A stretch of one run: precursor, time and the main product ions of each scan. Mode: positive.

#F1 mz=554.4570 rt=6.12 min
525.2815[7] / 366.3328[4] / 341.3228[24] / 340.3198[100] / 283.2617[14]

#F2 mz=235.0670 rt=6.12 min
221.1018[17] / 220.0992[100] / 219.0913[9] / 207.0867[12] / 206.0832[54]

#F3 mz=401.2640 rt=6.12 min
385.2569[50] / 384.2524[41] / 384.1645[43] / 359.2299[46] / 359.1367[64] / 358.2649[45] / 350.1405[49] / 335.1924[48] / 333.1711[54] / 315.2928[43] /
313.1829[43] / 303.1717[61] / 301.1960[45] / 294.3094[52] / 291.1640[37] / 278.1749[37] / 277.1521[37] / 275.1741[37] / 248.0533[47] / 160.1226[100] /
160.1122[53] / 133.0986[41]

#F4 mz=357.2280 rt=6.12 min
344.2045[39] / 341.2405[24] / 340.1200[31] / 339.0833[33] / 318.2324[27] / 317.2067[42] / 316.2315[72] / 315.2289[100] / 315.1396[28] / 315.1034[56] /
297.1615[40] / 293.1938[37] / 246.2074[24] / 245.1988[42] / 244.1893[25] / 240.1441[25] / 233.1295[33] / 231.1826[22] / 212.0100[27] / 203.0201[23] /
83.0814[25] / 81.0703[34]

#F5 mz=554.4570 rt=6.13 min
539.2923[6] / 538.3314[3] / 537.3212[3] / 525.3115[4] / 525.2802[9] / 523.3088[3] / 523.2684[3] / 513.3080[5] / 442.1612[4] / 342.3230[6] /
341.3240[18] / 341.3089[9] / 340.3193[100] / 298.1143[4] / 284.2603[4] / 283.2642[22] / 123.1155[4]

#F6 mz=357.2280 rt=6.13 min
343.0367[16] / 340.1120[13] / 339.1849[63] / 319.2064[13] / 318.2163[20] / 317.2057[100] / 317.1434[15] / 315.2343[42] / 315.2077[17] / 288.1840[14] /
286.1152[15] / 263.1789[16] / 245.1995[59] / 242.1212[23] / 232.0668[29] / 229.9886[19] / 220.1093[19] / 217.1584[16] / 213.1235[16] / 201.1201[24] /
161.1325[14] / 95.0870[12]

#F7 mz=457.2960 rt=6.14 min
442.3139[17] / 441.3121[61] / 440.2967[6] / 439.2861[9] / 431.3073[5] / 430.3119[34] / 429.3112[100] / 415.2956[8] / 413.3147[8] / 292.1707[9] /
291.1693[60] / 289.1595[6] / 277.1524[30] / 276.1446[17] / 275.1749[21] / 263.1691[7] / 249.1932[5] / 249.1585[9] / 247.1774[12] / 206.1538[5] /
197.0941[8] / 144.0984[9]

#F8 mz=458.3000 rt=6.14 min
443.3242[13] / 442.3292[9] / 442.3083[21] / 441.3114[82] / 441.2789[14] / 440.3000[10] / 430.3140[57] / 429.3101[100] / 415.2932[8] / 414.2923[12] /
413.3104[12] / 346.2534[10] / 292.1752[17] / 291.1690[67] / 289.1517[7] / 278.1585[13] / 277.1531[29] / 276.1474[17] / 275.1801[20] / 275.1674[9] /
263.1732[11] / 247.1833[10]

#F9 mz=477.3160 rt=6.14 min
460.3153[6] / 459.3127[28] / 458.3757[4] / 458.3087[100] / 453.3096[7] / 448.3204[3] / 445.3068[5] / 437.3167[12] / 431.3194[4] / 430.3144[11] /
366.2301[4] / 315.1719[5] / 292.1732[10] / 291.1673[5] / 287.1736[8] / 277.1500[3] / 263.1757[9]

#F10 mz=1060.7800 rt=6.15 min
929.5395[34] / 815.3159[34] / 804.4263[21] / 803.4771[26] / 803.4269[71] / 796.4706[21] / 781.3240[27] / 758.5851[22] / 695.4156[38] / 694.3967[53] /
668.1566[28] / 652.1616[48] / 617.3224[100] / 617.2708[36] / 611.2532[27] / 593.0876[24] / 521.0793[32] / 510.2467[22] / 474.2750[28] / 427.1942[27] /
352.2981[45] / 149.0984[21]

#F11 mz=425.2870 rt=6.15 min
410.2888[18] / 409.2849[100] / 408.2939[22] / 407.2934[56] / 406.2968[5] / 389.2798[8] / 379.2934[7] / 301.1823[4] / 299.1751[4] / 284.1767[3] /
283.1736[6] / 281.1473[3] / 268.1787[5] / 265.1595[9] / 259.1835[4] / 256.1950[6] / 245.1530[4] / 228.1640[6] / 227.1408[4] / 201.1238[4] /
199.1107[4] / 183.1167[4]

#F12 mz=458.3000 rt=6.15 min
458.3041[100] / 443.3476[9] / 441.3060[25] / 439.2866[11] / 429.3261[11] / 429.3093[24] / 429.2610[11] / 415.2937[12] / 413.3011[12] / 391.2557[8] /
315.2356[8] / 297.1819[9] / 291.1671[13] / 283.1617[8] / 263.1748[14] / 261.1475[16] / 261.1273[9] / 247.1805[10] / 243.1381[11] / 217.1099[10] /
215.1446[11] / 131.1545[8]

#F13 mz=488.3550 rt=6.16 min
488.3514[54] / 473.3466[9] / 473.3264[8] / 473.2984[10] / 471.3145[11] / 470.2786[13] / 455.2976[7] / 451.2801[7] / 448.2589[12] / 447.2841[7] /
445.3369[8] / 443.3051[8] / 442.3471[11] / 428.3343[15] / 421.3001[100] / 402.2625[8] / 375.2948[8] / 291.1785[8] / 222.1364[10] / 210.1084[9] /
130.0879[6] / 123.1205[6]

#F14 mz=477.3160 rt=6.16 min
459.3184[22] / 458.3495[5] / 458.3077[53] / 453.3099[54] / 447.3240[4] / 446.3041[4] / 446.2797[6] / 445.3054[34] / 437.3145[100] / 435.3062[4] /
435.2893[4] / 427.2905[5] / 425.3060[11] / 366.2272[24] / 362.1223[6] / 315.1703[37] / 287.1739[64] / 285.1592[4] / 263.1728[28] / 244.0837[5] /
193.0946[5] / 192.0891[5]

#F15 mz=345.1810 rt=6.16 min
329.2470[45] / 327.2142[45] / 317.1994[43] / 309.2056[57] / 305.2445[77] / 303.1732[39] / 289.1552[41] / 277.1973[74] / 262.1440[51] / 259.1786[66] /
259.1560[47] / 246.2082[43] / 244.1880[84] / 237.1627[71] / 223.1313[57] / 211.1509[41] / 203.1210[63] / 196.1161[42] / 183.1140[100] / 180.0709[85] /
174.1157[65] / 123.0814[53]

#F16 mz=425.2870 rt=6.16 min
410.2893[36] / 409.2970[44] / 409.2755[32] / 408.2950[38] / 407.2927[100] / 406.2793[30] / 397.3094[35] / 387.1866[20] / 379.3065[23] / 369.3283[23] /
351.2743[23] / 342.2662[33] / 301.1816[23] / 296.2592[29] / 283.1679[24] / 266.2442[21] / 255.1380[25] / 231.1874[24] / 231.1364[19] / 183.1157[22] /
173.1300[22] / 156.1013[23]

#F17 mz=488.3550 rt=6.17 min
473.3566[48] / 473.2930[100] / 469.2889[53] / 463.2047[45] / 460.2817[48] / 455.2191[49] / 443.2930[72] / 428.3321[59] / 421.3027[71] / 404.2722[49] /
403.2586[99] / 403.2433[45] / 341.2963[50] / 341.2086[50] / 316.2124[49] / 288.1173[48] / 261.1481[49] / 222.1341[67] / 173.1307[49] / 150.0455[64] /
119.0882[54] / 107.0823[45]

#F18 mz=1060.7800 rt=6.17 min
1012.5195[9] / 947.3810[12] / 945.3740[9] / 909.4416[11] / 902.3104[12] / 882.5876[14] / 726.1835[13] / 669.1567[10] / 668.1597[100] / 650.6920[15] /
650.1406[20] / 648.1861[13] / 597.1857[9] / 583.1719[15] / 579.7620[9] / 568.1080[51] / 533.1436[11] / 494.7180[10] / 438.2126[10] / 293.2349[9] /
213.1658[20] / 81.0340[9]

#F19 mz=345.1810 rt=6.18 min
331.1700[26] / 330.2258[48] / 329.2077[28] / 329.1207[28] / 327.1619[25] / 313.2227[72] / 304.1632[36] / 299.0803[40] / 274.1699[31] / 271.0838[100] /
261.0933[34] / 249.1509[40] / 247.1351[29] / 245.2084[28] / 245.1912[54] / 244.1977[29] / 241.1356[24] / 234.2208[57] / 225.1287[24] / 204.0674[30] /
81.0719[23] / 74.0634[25]

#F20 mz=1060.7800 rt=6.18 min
1044.5757[11] / 839.3961[12] / 676.2202[10] / 668.1539[100] / 666.3396[19] / 652.1621[31] / 606.3011[22] / 568.1038[24] / 568.0856[12] / 551.0767[16] /
501.3264[10] / 489.2764[14] / 488.1687[11] / 477.3463[14] / 445.2490[10] / 444.1378[9] / 379.3279[14] / 379.2915[9] / 332.1836[12] / 254.2033[11] /
200.1026[14] / 188.1616[20]

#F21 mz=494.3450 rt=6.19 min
480.3654[100] / 478.3358[22] / 477.3503[35] / 477.2572[8] / 476.3494[94] / 458.3381[8] / 433.2932[10] / 432.3145[10] / 432.2903[19] / 424.2865[9] /
410.2675[7] / 387.2159[13] / 370.2334[14] / 369.2005[36] / 242.1140[7] / 236.1545[30] / 236.1427[37] / 189.0846[7] / 184.0756[55] / 184.0652[18] /
144.1045[6] / 104.1063[18]

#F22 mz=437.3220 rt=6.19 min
423.3642[17] / 423.2882[9] / 422.3607[100] / 421.3051[6] / 421.2715[6] / 406.3148[14] / 405.3506[8] / 405.3124[40] / 404.3502[48] / 395.2097[6] /
393.3520[10] / 392.3509[55] / 375.2441[7] / 366.2901[7] / 365.2809[22] / 344.3268[9] / 317.2507[6] / 312.2063[11] / 281.1921[6] / 251.1415[6] /
239.1431[6] / 225.1255[6]

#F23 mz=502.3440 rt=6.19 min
502.3457[100] / 484.3914[1] / 483.3853[2] / 465.2940[1] / 463.2826[1] / 445.2747[1] / 237.1524[1] / 236.1474[2]

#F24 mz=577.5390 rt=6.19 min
560.3564[44] / 559.3497[54] / 558.3544[52] / 547.2750[97] / 545.3012[25] / 539.2942[100] / 538.2828[37] / 537.2730[71] / 533.3536[38] / 531.3519[54] /
530.2534[26] / 490.2150[65] / 483.2363[55] / 480.2095[44] / 476.2028[36] / 454.1837[51] / 371.2183[25] / 351.0717[25] / 265.2498[26] / 247.2380[31] /
247.1849[55] / 247.1690[26]

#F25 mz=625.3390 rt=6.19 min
611.3041[6] / 610.3983[6] / 609.4001[8] / 606.5077[11] / 593.3468[8] / 583.3190[8] / 562.2586[6] / 524.2578[7] / 508.9104[7] / 504.3149[8] /
501.3051[8] / 469.3135[6] / 423.1961[9] / 385.2834[10] / 377.2449[7] / 357.3341[7] / 351.2477[100] / 331.0623[6] / 325.1575[7] / 297.1687[6] /
269.2381[21] / 154.0805[7]

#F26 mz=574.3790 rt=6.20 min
559.3388[8] / 547.3694[4] / 544.3104[9] / 543.3116[6] / 542.3174[4] / 542.2924[6] / 537.2783[8] / 513.3467[6] / 474.1853[17] / 459.3060[5] /
457.3020[8] / 309.1873[5] / 283.0720[4] / 265.2498[7] / 247.2360[4] / 247.1770[6] / 181.0874[6] / 180.0885[100] / 162.0778[12] / 107.0896[10] /
105.0762[4] / 81.0691[7]

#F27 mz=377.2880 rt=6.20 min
359.2679[20] / 308.2336[17] / 307.2355[17] / 297.2608[17] / 297.2460[17] / 295.2442[18] / 294.2366[22] / 293.2259[100] / 277.1819[18] / 251.1773[78] /
250.1741[20] / 237.1571[20] / 223.1483[25] / 199.1431[30] / 197.1320[55] / 190.1569[21] / 185.1303[24] / 183.1124[41] / 173.1265[20] / 159.1160[29] /
157.0999[32] / 155.0866[21]

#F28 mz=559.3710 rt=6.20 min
543.3311[15] / 542.3550[13] / 541.3378[31] / 532.3616[44] / 531.3561[100] / 524.3148[7] / 522.3141[8] / 521.3115[60] / 515.3375[9] / 514.3473[27] /
513.3425[42] / 499.3100[7] / 485.3237[7] / 475.2853[7] / 448.2852[11] / 447.2842[20] / 434.2110[10] / 347.2117[8] / 330.1691[25] / 302.1702[8] /
276.1296[8] / 109.0995[7]

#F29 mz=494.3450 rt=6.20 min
480.3654[49] / 478.3628[9] / 477.3514[29] / 477.2650[7] / 476.3479[100] / 463.2631[8] / 433.2932[7] / 432.2965[12] / 424.2861[18] / 387.2112[11] /
372.2281[19] / 371.2179[93] / 369.1999[10] / 353.2054[22] / 352.2208[7] / 325.2151[10] / 256.1356[6] / 243.1204[5] / 236.1463[40] / 208.0995[8] /
184.0738[26] / 104.1056[6]

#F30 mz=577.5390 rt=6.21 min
561.3374[9] / 560.3533[34] / 560.2960[11] / 559.3546[100] / 548.3244[7] / 545.2987[8] / 541.3561[7] / 539.3346[9] / 539.2971[27] / 538.2805[16] /
537.2789[57] / 534.3326[7] / 532.3779[14] / 532.3586[12] / 531.3560[53] / 513.3522[13] / 490.2179[7] / 383.1446[7] / 286.0818[8] / 135.1192[7] /
109.1000[7] / 107.0876[7]

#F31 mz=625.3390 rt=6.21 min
623.2764[11] / 610.3683[9] / 608.4046[21] / 608.3562[7] / 607.3422[10] / 583.3961[6] / 580.3342[8] / 548.2203[7] / 517.2853[8] / 510.0843[6] /
509.2712[6] / 477.2508[8] / 463.2022[7] / 444.2979[8] / 443.3668[8] / 385.1334[8] / 351.2541[100] / 307.1573[13] / 289.0895[8] / 211.1489[8] /
185.1258[11] / 121.1031[8]

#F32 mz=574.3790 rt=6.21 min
560.3558[16] / 559.3715[39] / 559.3473[100] / 559.2590[8] / 558.3450[9] / 557.3619[9] / 543.3202[14] / 543.2482[11] / 542.3062[13] / 542.2675[9] /
541.3283[15] / 537.2979[18] / 531.3561[64] / 514.3524[8] / 513.3474[34] / 347.2072[12] / 293.2107[9] / 265.2520[14] / 261.2062[10] / 180.0860[14] /
123.1182[10] / 95.0854[12]

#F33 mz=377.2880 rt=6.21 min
363.2691[31] / 335.2710[35] / 320.0971[46] / 311.2575[34] / 293.2276[100] / 253.1953[36] / 253.1827[34] / 251.1893[41] / 251.1717[56] / 250.1666[28] /
249.1027[45] / 239.1427[90] / 235.1442[29] / 225.1666[43] / 211.1492[37] / 209.1227[41] / 197.1357[32] / 185.1328[33] / 183.1248[28] / 183.1129[27] /
159.1163[38] / 81.0691[32]

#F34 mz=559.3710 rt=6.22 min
542.3463[7] / 542.3207[4] / 541.3409[24] / 533.3631[5] / 532.3586[35] / 531.3563[100] / 521.3192[5] / 519.2996[3] / 515.3596[5] / 514.3475[10] /
513.3448[43] / 495.3378[3] / 485.3462[5] / 347.2112[14] / 277.1355[4]

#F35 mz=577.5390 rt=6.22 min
562.3332[17] / 561.2963[21] / 560.3613[50] / 560.3195[23] / 559.3485[100] / 541.3220[19] / 540.2948[19] / 539.3010[52] / 537.2799[68] / 532.3695[22] /
531.3636[48] / 513.3235[16] / 348.1985[18] / 347.2134[19] / 314.1342[17] / 265.2511[30] / 199.0453[19] / 135.1155[17] / 109.0938[23] / 93.0701[16] /
86.0999[24] / 67.0553[16]

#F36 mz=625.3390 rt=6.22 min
625.3456[41] / 623.2896[64] / 609.3597[9] / 607.4119[9] / 593.5355[9] / 593.2704[10] / 565.3076[9] / 551.2560[12] / 550.2484[15] / 494.0160[11] /
493.3041[9] / 492.2343[9] / 487.3049[12] / 474.5116[13] / 463.2190[9] / 448.2448[9] / 441.2026[13] / 351.2478[100] / 289.3629[11] / 289.3095[10] /
249.0924[9] / 175.0352[20]

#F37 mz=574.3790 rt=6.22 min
574.3777[100] / 559.3573[53] / 558.3372[12] / 558.2791[11] / 557.3614[12] / 556.3492[15] / 531.3795[23] / 531.3528[22] / 529.3145[13] / 513.3378[31] /
507.2807[14] / 490.2194[14] / 441.3056[14] / 416.1948[14] / 402.1803[14] / 390.2097[13] / 380.1932[13] / 363.1627[17] / 264.2616[13] / 119.0832[13] /
109.1007[16] / 81.0691[14]

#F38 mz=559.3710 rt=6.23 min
559.3725[100] / 543.3127[8] / 541.3414[39] / 532.3659[45] / 531.3572[98] / 528.3378[7] / 527.3196[10] / 526.3339[7] / 521.3116[19] / 519.3032[11] /
513.3470[33] / 500.3019[6] / 498.3727[6] / 495.3387[9] / 494.3326[7] / 462.3094[8] / 434.2031[8] / 394.3244[8] / 393.2487[9] / 347.2142[20] /
303.2108[10] / 190.0973[7]

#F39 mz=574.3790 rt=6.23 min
574.3796[100] / 559.3530[31] / 557.3311[20] / 556.3475[14] / 544.2495[14] / 543.2809[15] / 542.3069[23] / 514.3671[23] / 514.3335[11] / 513.3499[31] /
490.2122[18] / 488.2097[15] / 473.2555[25] / 473.1611[37] / 457.3011[14] / 327.2198[16] / 313.2173[13] / 277.2128[13] / 257.2243[15] / 205.1576[11] /
180.0876[11] / 81.0706[18]

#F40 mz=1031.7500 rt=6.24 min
972.5526[35] / 971.5481[56] / 870.5246[10] / 804.4377[42] / 803.4365[74] / 666.3884[19] / 665.3839[54] / 639.1663[12] / 638.1393[13] / 637.1356[45] /
636.1357[55] / 636.1130[20] / 618.3188[39] / 618.1149[25] / 617.3109[100] / 606.3658[11] / 605.3634[23] / 557.2925[11] / 537.0815[26] / 536.0750[68] /
437.2444[10] / 389.1756[91]

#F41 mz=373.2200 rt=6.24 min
345.2495[39] / 344.2553[20] / 341.2129[27] / 313.2261[24] / 299.2102[100] / 293.2271[20] / 271.2203[35] / 259.1923[15] / 259.1768[35] / 251.1793[41] /
250.1694[37] / 249.1612[52] / 247.1570[21] / 247.1423[16] / 235.1489[19] / 231.1858[19] / 226.1690[16] / 223.1467[25] / 221.1287[16] / 185.1382[21] /
183.1254[18] / 155.0875[18]

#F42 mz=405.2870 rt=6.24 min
389.2796[39] / 387.2661[23] / 386.2622[13] / 375.2912[11] / 373.2845[22] / 359.2762[34] / 358.2733[100] / 341.2099[12] / 283.1690[23] / 282.1596[10] /
281.1868[18] / 280.1798[31] / 279.1733[30] / 265.1561[29] / 249.1624[18] / 247.1491[13] / 213.1254[12] / 195.1160[17] / 187.1115[16] / 159.1193[10] /
157.1013[13] / 143.0832[10]

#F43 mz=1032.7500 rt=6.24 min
972.5581[23] / 971.5529[43] / 804.4457[34] / 803.4324[88] / 666.3897[17] / 665.3829[57] / 639.1588[31] / 638.1393[21] / 637.1290[39] / 636.1251[29] /
619.1290[17] / 618.3204[55] / 618.2968[16] / 618.1299[19] / 617.3134[100] / 606.3698[17] / 605.3629[14] / 538.0824[11] / 537.0818[47] / 536.0751[26] /
437.2462[17] / 389.1775[67]

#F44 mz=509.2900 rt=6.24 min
509.2870[100] / 494.3065[1] / 493.3413[1] / 493.2993[1] / 491.3701[1] / 491.2780[1] / 490.3653[1] / 479.3210[1] / 477.3341[1] / 471.2816[1] /
468.3232[1] / 467.3179[1] / 451.2897[1] / 422.7640[1] / 402.2396[1] / 401.2299[9] / 386.1807[1] / 383.2104[2] / 322.1581[1] / 314.1959[1] /
308.1745[1] / 279.1142[1]

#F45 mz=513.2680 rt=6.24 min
513.2653[100] / 499.3641[2] / 497.3740[2] / 497.2984[2] / 495.3678[2] / 495.3210[5] / 495.2841[2] / 494.3800[2] / 494.3543[2] / 484.3723[2] /
482.3060[2] / 471.2335[2] / 411.4041[3] / 410.2356[3] / 387.1915[4] / 375.2484[2] / 369.2051[2] / 364.2527[4] / 306.1485[2] / 261.1979[2] /
199.0722[2] / 185.0815[2]

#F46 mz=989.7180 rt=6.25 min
803.4408[49] / 726.4996[52] / 575.2982[68] / 573.2925[60] / 570.3679[52] / 506.1396[66] / 504.1591[84] / 502.1493[79] / 469.0739[41] / 469.0530[64] /
467.3385[41] / 466.1165[80] / 442.0865[49] / 404.2191[78] / 393.0536[44] / 376.3014[54] / 375.3003[100] / 355.1841[59] / 339.0865[47] / 287.0370[61] /
249.1571[56] / 224.1460[60]

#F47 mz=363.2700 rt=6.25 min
307.2029[4] / 269.1849[17] / 268.1809[100] / 267.1726[55] / 253.1568[6] / 249.1704[5] / 249.1576[10] / 239.1779[8] / 238.1712[27] / 237.1638[19] /
225.1621[6] / 224.1544[7] / 223.1462[12] / 213.1616[19] / 209.1300[6] / 207.1174[4] / 201.1246[4] / 199.1494[7] / 197.1321[5] / 195.1132[5] /
193.1014[5] / 157.1009[4]

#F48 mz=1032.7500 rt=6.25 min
1015.5629[12] / 972.5453[34] / 971.5615[25] / 803.4489[34] / 666.3925[19] / 665.3834[15] / 640.1323[14] / 639.1595[70] / 638.1516[100] / 637.1407[41] /
636.1372[27] / 619.2876[19] / 619.1309[28] / 618.1219[13] / 617.3083[44] / 613.4589[13] / 605.3704[24] / 538.0947[66] / 537.0983[14] / 537.0628[14] /
536.0784[54] / 389.1766[50]

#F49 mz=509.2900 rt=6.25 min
509.2864[100] / 494.3760[1] / 493.2903[1] / 492.2802[1] / 490.3591[1] / 480.2426[1] / 478.3433[1] / 477.3309[1] / 477.2641[1] / 467.3044[1] /
464.2629[1] / 402.2329[1] / 401.2279[9] / 352.1956[1] / 350.1473[1] / 323.1598[2] / 322.1545[6] / 314.0956[1] / 280.1117[1] / 279.2509[1] /
279.1115[6] / 251.1135[1]

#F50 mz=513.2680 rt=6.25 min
513.2625[100] / 497.3687[5] / 496.2742[5] / 495.3574[7] / 495.3156[15] / 495.2737[8] / 494.3631[12] / 484.3694[5] / 481.2898[6] / 480.2170[7] /
475.2294[7] / 473.2370[5] / 469.2946[5] / 455.2838[6] / 423.3283[6] / 403.2486[5] / 387.2696[6] / 381.2007[6] / 281.1453[5] / 273.1438[6] /
155.0895[6] / 95.0841[5]

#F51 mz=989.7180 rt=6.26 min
928.3345[31] / 927.5231[27] / 912.4421[37] / 739.3415[48] / 596.1480[27] / 577.1465[36] / 570.1594[38] / 540.1959[100] / 537.2136[27] / 515.0599[38] /
502.3575[29] / 469.0838[40] / 437.1403[27] / 413.0918[27] / 365.0822[29] / 331.1758[28] / 301.1705[31] / 297.0385[32] / 275.1444[72] / 224.1008[32] /
180.0604[28] / 133.0610[33]

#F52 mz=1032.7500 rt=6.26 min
1001.4831[3] / 971.5382[3] / 920.4780[3] / 803.4496[7] / 672.3197[8] / 640.1552[16] / 639.1620[45] / 639.1215[6] / 638.1486[100] / 637.1483[4] /
636.1321[3] / 620.1401[4] / 617.3151[4] / 539.0993[12] / 538.0963[41] / 537.0873[3] / 437.2592[4] / 389.1809[4] / 373.1729[3] / 311.2609[6]

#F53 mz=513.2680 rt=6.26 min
513.2654[100] / 497.3220[43] / 496.3165[13] / 495.3633[18] / 495.3300[15] / 495.2985[30] / 494.3585[13] / 494.3031[14] / 487.3525[14] / 483.3158[18] /
482.2965[16] / 481.3061[14] / 471.3079[16] / 471.2557[14] / 445.3440[19] / 434.2670[13] / 379.2838[15] / 331.2383[15] / 261.1933[47] / 185.0925[19] /
128.0309[13] / 93.0712[14]

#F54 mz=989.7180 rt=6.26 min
960.6565[63] / 953.4414[80] / 888.3055[31] / 824.5517[36] / 657.3687[35] / 589.2825[31] / 584.2522[39] / 578.1407[35] / 575.2959[100] / 575.2751[32] /
500.1760[34] / 428.3385[33] / 420.1161[81] / 414.0841[52] / 407.1420[42] / 375.3075[38] / 366.2091[33] / 279.0699[39] / 260.0872[48] / 234.0743[35] /
196.1009[33] / 109.0319[45]

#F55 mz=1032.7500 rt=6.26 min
989.4715[7] / 773.3835[4] / 640.1586[11] / 639.1552[35] / 639.1223[7] / 638.1476[100] / 621.1452[4] / 620.1373[8] / 539.1115[5] / 539.0928[14] /
538.0971[65] / 328.0607[4]

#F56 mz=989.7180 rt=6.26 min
928.5118[41] / 928.4462[34] / 830.4520[63] / 817.3738[42] / 809.4406[35] / 744.3908[73] / 733.4022[50] / 657.3376[37] / 616.3406[42] / 575.3387[38] /
562.1702[47] / 561.2618[42] / 517.3524[83] / 439.1924[46] / 413.0922[100] / 369.0443[37] / 307.1121[57] / 306.1179[35] / 299.0912[38] / 276.2660[40] /
264.0345[36] / 166.0453[33]

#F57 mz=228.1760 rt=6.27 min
217.1015[43] / 216.0909[40] / 215.0811[45] / 188.0625[45] / 185.1286[48] / 175.0712[27] / 173.1058[26] / 159.1168[28] / 148.0772[44] / 145.1016[63] /
102.0903[43] / 88.0748[100]

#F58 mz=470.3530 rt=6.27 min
470.3599[100] / 455.3187[1] / 453.3022[1] / 452.3511[2] / 451.2898[1] / 444.3660[1] / 439.2800[2] / 429.2561[1] / 427.2778[1] / 426.2370[1] /
419.2912[1] / 410.3151[1] / 387.2314[1] / 328.2320[1] / 315.1679[1] / 299.1985[1] / 267.1309[1] / 261.1248[1] / 237.1700[1] / 161.1298[1] /
155.0065[1] / 121.0967[1]

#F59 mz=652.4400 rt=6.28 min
379.3236[4] / 378.3235[21] / 377.3172[50] / 297.2630[3] / 293.2199[7] / 277.0865[18] / 276.0839[100] / 270.7105[5] / 253.1876[10] / 251.1793[12] /
216.0637[3] / 213.1580[3]

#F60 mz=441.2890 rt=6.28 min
426.3336[20] / 426.3071[17] / 425.3156[37] / 425.2879[50] / 424.2944[36] / 423.2953[37] / 412.2288[18] / 405.2789[36] / 387.2069[100] / 331.1480[33] /
317.1709[18] / 291.1578[30] / 259.1782[48] / 253.1487[23] / 237.1121[25] / 229.1758[17] / 185.1345[17] / 177.0953[22] / 165.0926[20] / 159.1132[23] /
145.1038[26] / 119.0838[19]

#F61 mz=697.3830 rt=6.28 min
685.2123[42] / 681.4234[41] / 680.4850[68] / 668.2637[44] / 667.4200[46] / 661.3149[39] / 636.3978[93] / 624.6150[42] / 615.3956[82] / 599.5314[51] /
597.3244[41] / 583.3175[41] / 504.2637[67] / 435.2349[47] / 378.1566[64] / 364.1272[56] / 274.1117[38] / 263.2368[44] / 184.0813[39] / 139.0434[49] /
131.0855[100] / 99.0768[42]

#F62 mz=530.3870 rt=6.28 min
514.3718[77] / 514.3536[86] / 513.3344[70] / 512.3397[80] / 512.3032[50] / 511.3517[81] / 498.2540[47] / 495.3449[49] / 491.2890[57] / 491.2613[64] /
489.2630[67] / 487.2914[99] / 483.3221[52] / 470.3417[55] / 469.2964[49] / 445.2874[49] / 432.1263[51] / 389.2736[100] / 295.1306[45] / 267.1796[45] /
240.1202[77] / 123.1152[80]

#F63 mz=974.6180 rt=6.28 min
581.1481[20] / 580.1453[100] / 580.1154[17] / 562.1274[30] / 534.1392[24] / 423.0682[19] / 415.0996[18] / 395.3284[22] / 395.0697[19] / 379.0780[16] /
378.3229[19] / 377.3160[26] / 375.3055[32] / 351.0788[33] / 327.0833[33] / 291.1096[25] / 276.0874[20] / 268.1767[25] / 208.0559[18] / 166.0500[68] /
140.0767[20] / 140.0677[26]

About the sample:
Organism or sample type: Lecanicillium psalliotae
Instrument: Xevo TQ MS
Run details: strain: H35; medium: brown rice
Project: L psaliote H35 pure compared on three substrates
